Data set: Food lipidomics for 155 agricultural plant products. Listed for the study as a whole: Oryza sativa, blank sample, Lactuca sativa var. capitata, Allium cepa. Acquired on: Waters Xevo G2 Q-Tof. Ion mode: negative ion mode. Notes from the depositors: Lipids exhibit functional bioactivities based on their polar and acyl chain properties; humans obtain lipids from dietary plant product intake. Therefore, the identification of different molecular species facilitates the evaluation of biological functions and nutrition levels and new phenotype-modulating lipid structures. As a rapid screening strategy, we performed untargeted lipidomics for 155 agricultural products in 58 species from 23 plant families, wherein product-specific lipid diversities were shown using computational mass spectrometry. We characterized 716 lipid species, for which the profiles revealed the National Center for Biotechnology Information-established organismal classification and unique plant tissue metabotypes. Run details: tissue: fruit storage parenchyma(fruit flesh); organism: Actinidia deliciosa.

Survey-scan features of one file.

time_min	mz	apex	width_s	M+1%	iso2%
7.21	134.033	1.3e2	2	-	-
7.22	158.972	2.7e2	1	-	-
7.22	909.658	2.6e2	3	-	-
7.22	257.818	2.3e2	2	-	-
7.22	157.931	2.1e2	4	-	-
7.22	160.843	2.0e2	3	-	-
7.22	142.880	3.2e2	3	-	-
7.22	187.943	2.6e2	1	-	-
7.22	195.811	2.1e2	1	-	-
7.22	133.044	1.4e2	5	-	-
7.22	147.059	1.2e2	1	-	-
7.22	299.196	4.0e2	4	-	-
7.22	669.450	2.6e2	2	-	-
7.22	168.988	1.1e2	1	-	-
7.23	671.472	4.8e2	2	66	39
7.23	197.810	2.5e2	1	-	-
7.23	909.678	2.3e2	2	-	-
7.23	199.803	2.1e2	1	-	-
7.24	144.882	5.1e2	1	-	-
7.24	299.203	4.2e2	3	-	-
7.24	162.832	3.0e2	2	-	-
7.24	217.986	3.0e2	1	-	-
7.24	673.494	4.1e2	1	-	-
7.24	106.042	1.9e2	1	-	-
7.24	159.974	1.8e2	2	-	-
7.25	695.465	4.9e2	6	-	-
7.25	197.806	4.1e2	3	-	-
7.25	1451.002	1.6e2	1	-	-
7.25	115.001	1.3e2	1	-	-
7.26	693.445	2.2e2	1	-	-
7.26	137.006	9.8e1	4	-	-
7.26	699.494	2.4e2	3	-	-
7.27	123.059	2.0e2	2	-	-
7.27	199.802	1.2e2	2	-	-
7.28	123.054	2.1e2	2	-	-
7.28	1450.971	1.8e2	2	-	-
7.28	300.209	1.4e2	2	-	-
7.28	293.170	1.2e2	2	-	-
7.29	697.475	4.3e2	2	-	-
7.29	195.813	3.3e2	4	-	-
7.29	322.716	2.4e2	5	-	-
7.29	148.053	1.7e2	2	-	-
7.30	671.472	4.7e2	3	-	-
7.30	138.022	2.7e2	1	-	-
7.30	101.933	2.2e2	2	-	-
7.30	324.717	1.5e2	5	-	-
7.30	255.821	1.4e2	2	-	-
7.30	756.447	1.3e2	2	-	-
7.30	698.485	1.1e2	2	-	-
7.30	164.045	1.0e2	2	-	-
7.31	673.484	1.6e2	3	-	-
7.31	107.025	1.4e2	2	-	-
7.31	669.459	3.2e2	2	-	-
7.31	754.423	1.5e2	4	-	-
7.31	430.625	1.3e2	1	-	-
7.32	699.507	1.6e2	2	-	-
7.33	322.710	3.2e2	3	-	-
7.33	146.965	2.5e2	3	-	-
7.33	122.035	1.0e2	3	-	-
7.33	139.005	1.2e2	3	-	-
7.34	142.883	4.7e2	2	-	-
7.34	199.808	1.9e2	2	-	-
7.35	693.452	2.6e2	1	-	-
7.35	758.460	1.3e2	3	-	-
7.35	697.485	4.5e2	4	-	-
7.35	153.866	9.5e1	3	-	-
7.36	199.803	2.7e2	1	-	-
7.36	197.804	2.3e2	2	-	-
7.36	182.836	1.9e2	1	-	-
7.36	507.511	1.2e2	3	-	-
7.37	320.721	2.8e2	3	-	-
7.37	139.001	1.0e2	2	-	-
7.37	698.474	3.2e2	2	-	-
7.37	136.050	2.0e2	4	-	-
7.37	130.040	2.0e2	2	-	-
7.37	123.055	1.7e2	3	-	-
7.37	133.018	2.4e2	1	-	-
7.37	669.461	1.9e2	2	-	-
7.38	111.011	4.2e2	3	-	-
7.38	137.005	2.6e2	2	-	-
7.38	430.633	1.5e2	3	-	-
7.39	695.469	5.0e2	2	-	-
7.39	696.458	4.6e2	2	-	-
7.39	322.713	4.8e2	1	-	-
7.39	699.491	1.8e2	3	-	-
7.39	674.478	3.8e2	2	-	-
7.39	106.038	2.8e2	2	-	-
7.40	199.810	2.2e2	2	-	-
7.40	611.539	1.9e2	4	-	-
7.40	115.001	1.5e2	3	-	-
7.40	160.844	1.4e2	4	-	-
7.41	299.197	3.8e2	3	-	-
7.41	148.053	2.0e2	7	-	-
7.42	221.850	2.2e2	4	-	-
7.42	162.837	1.0e2	2	-	-
7.42	180.832	2.4e2	2	-	-
7.42	192.017	1.2e2	3	-	-
7.43	221.843	4.6e2	3	-	-
7.43	669.463	1.9e2	2	-	-
7.43	911.664	1.8e2	2	-	-
